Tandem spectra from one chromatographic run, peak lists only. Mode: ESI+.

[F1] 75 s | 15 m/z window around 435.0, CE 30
50.559 ... 20
51.941 ... 100
55.935 ... 42
63.169 ... 18
67.317 ... 19
67.935 ... 18
79.022 ... 24
82.589 ... 22
84.960 ... 45
92.284 ... 22
149.952 ... 26
167.757 ... 24
174.521 ... 21
226.893 ... 52
256.506 ... 25
287.829 ... 44
301.806 ... 23
308.807 ... 43
318.790 ... 28
326.817 ... 31
336.767 ... 28
336.803 ... 85
370.820 ... 28
374.835 ... 31
381.800 ... 87
384.835 ... 32
435.278 ... 25

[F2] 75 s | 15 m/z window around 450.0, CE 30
51.941 ... 24
54.445 ... 8
55.935 ... 9
71.086 ... 8
79.022 ... 14
149.023 ... 31
150.953 ... 7
178.094 ... 11
189.860 ... 9
206.509 ... 9
226.893 ... 19
287.831 ... 13
308.810 ... 12
314.868 ... 28
326.817 ... 18
336.802 ... 31
352.847 ... 21
362.797 ... 21
386.797 ... 40
387.804 ... 9
391.811 ... 9
414.793 ... 37
415.795 ... 9
418.787 ... 24
424.777 ... 100
426.780 ... 13
428.774 ... 10
444.800 ... 17

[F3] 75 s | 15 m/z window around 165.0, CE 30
55.935 ... 15
56.943 ... 20
61.011 ... 29
72.938 ... 32
84.960 ... 69
90.948 ... 43
97.008 ... 10
102.971 ... 17
104.964 ... 13
105.935 ... 11
108.958 ... 13
116.965 ... 8
118.943 ... 8
120.081 ... 10
120.981 ... 8
122.974 ... 11
123.945 ... 17
130.981 ... 11
132.958 ... 29
134.973 ... 9
136.953 ... 11
141.016 ... 15
148.075 ... 34
148.989 ... 7
150.969 ... 19
157.011 ... 100
158.990 ... 14
159.013 ... 10

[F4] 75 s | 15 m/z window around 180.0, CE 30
55.935 ... 4
56.943 ... 9
61.011 ... 28
71.930 ... 7
72.938 ... 22
79.022 ... 41
84.960 ... 4
89.940 ... 13
90.948 ... 20
107.951 ... 9
118.943 ... 6
120.941 ... 7
125.961 ... 9
132.959 ... 8
134.956 ... 63
136.953 ... 8
148.955 ... 5
150.951 ... 100
151.952 ... 4
152.966 ... 66
168.961 ... 49
173.005 ... 7
178.945 ... 4

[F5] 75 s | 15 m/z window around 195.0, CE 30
55.935 ... 18
61.011 ... 35
72.938 ... 31
79.022 ... 21
84.960 ... 11
89.060 ... 15
90.948 ... 35
108.958 ... 11
125.002 ... 11
132.959 ... 16
134.956 ... 69
136.952 ... 14
150.951 ... 100
152.967 ... 63
155.039 ... 17
157.011 ... 28
163.977 ... 11
166.995 ... 30
168.961 ... 45
168.974 ... 19
174.985 ... 21
177.956 ... 24
178.945 ... 30
184.970 ... 31
185.006 ... 51
186.935 ... 12
189.001 ... 31
194.990 ... 25

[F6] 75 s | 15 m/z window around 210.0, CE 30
51.941 ... 12
55.935 ... 21
61.011 ... 37
62.019 ... 20
72.938 ... 22
79.022 ... 8
90.948 ... 32
99.044 ... 9
105.917 ... 9
108.959 ... 11
118.925 ... 8
132.959 ... 8
134.956 ... 16
150.951 ... 31
152.967 ... 13
157.011 ... 88
168.938 ... 11
168.961 ... 16
178.946 ... 10
179.000 ... 13
180.961 ... 18
186.948 ... 20
192.962 ... 9
196.932 ... 100
196.956 ... 11
202.964 ... 16
203.016 ... 13
206.916 ... 8

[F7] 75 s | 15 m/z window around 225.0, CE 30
57.071 ... 5
84.960 ... 4
121.065 ... 5
148.076 ... 100
149.079 ... 10
166.086 ... 28
196.932 ... 6
222.149 ... 21
224.927 ... 25

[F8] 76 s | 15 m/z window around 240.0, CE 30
57.071 ... 5
121.065 ... 4
148.076 ... 100
149.079 ... 11
166.086 ... 37
208.883 ... 6
222.149 ... 33
223.152 ... 5
226.893 ... 21
240.159 ... 8

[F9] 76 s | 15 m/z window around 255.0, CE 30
51.941 ... 10
55.935 ... 10
61.011 ... 9
71.061 ... 36
72.938 ... 14
89.940 ... 6
90.948 ... 12
113.017 ... 8
134.956 ... 31
138.012 ... 6
150.951 ... 43
152.967 ... 30
155.038 ... 47
168.962 ... 20
178.946 ... 52
180.888 ... 6
189.026 ... 100
190.029 ... 7
191.022 ... 9
196.956 ... 76
197.891 ... 7
208.883 ... 8
215.902 ... 8
218.868 ... 11
224.927 ... 19
226.894 ... 9
252.922 ... 6
253.881 ... 15

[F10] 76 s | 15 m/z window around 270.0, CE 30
51.941 ... 15
55.935 ... 14
57.071 ... 6
72.938 ... 9
90.948 ... 6
180.888 ... 18
192.083 ... 4
196.933 ... 4
197.891 ... 17
208.883 ... 41
209.892 ... 7
213.886 ... 9
215.902 ... 14
218.868 ... 20
219.875 ... 16
220.883 ... 5
224.898 ... 10
224.927 ... 17
225.884 ... 7
226.893 ... 100
227.895 ... 7
236.878 ... 26
246.902 ... 8
253.880 ... 18
254.888 ... 34
264.873 ... 37
264.913 ... 21
269.875 ... 8

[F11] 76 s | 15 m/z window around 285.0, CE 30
51.941 ... 27
55.935 ... 18
61.011 ... 20
72.938 ... 15
89.060 ... 11
180.888 ... 18
196.932 ... 16
197.891 ... 16
208.883 ... 31
209.891 ... 10
213.886 ... 12
215.901 ... 15
218.868 ... 30
219.874 ... 21
224.927 ... 100
225.884 ... 13
226.894 ... 69
235.871 ... 9
236.878 ... 25
253.881 ... 26
254.888 ... 31
258.915 ... 11
264.873 ... 29
274.909 ... 68
282.883 ... 35
283.261 ... 10
284.894 ... 27
284.931 ... 74

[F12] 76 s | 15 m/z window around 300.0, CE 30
51.941 ... 43
55.935 ... 32
61.011 ... 25
72.938 ... 22
132.959 ... 19
150.951 ... 20
180.888 ... 26
196.933 ... 21
196.956 ... 22
208.883 ... 53
213.886 ... 50
215.901 ... 22
218.868 ... 67
219.876 ... 41
224.927 ... 58
225.885 ... 71
226.893 ... 100
236.878 ... 52
250.893 ... 21
254.888 ... 56
258.866 ... 20
264.871 ... 33
268.907 ... 24
274.909 ... 39
276.875 ... 21
282.885 ... 28
284.893 ... 24
295.892 ... 20

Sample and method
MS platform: Thermo Q Exactive Orbitrap
Run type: standard
Material: small molecule standard mixes
Method: positive ion mode, C18 reversed phase
Sample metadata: sample source: standards (STD); chromatography: Reversed phase; Thermo Hypersil GOLD aQ C18 (100 x 2.1mm,1.9um); pulldowngroup: standards
Data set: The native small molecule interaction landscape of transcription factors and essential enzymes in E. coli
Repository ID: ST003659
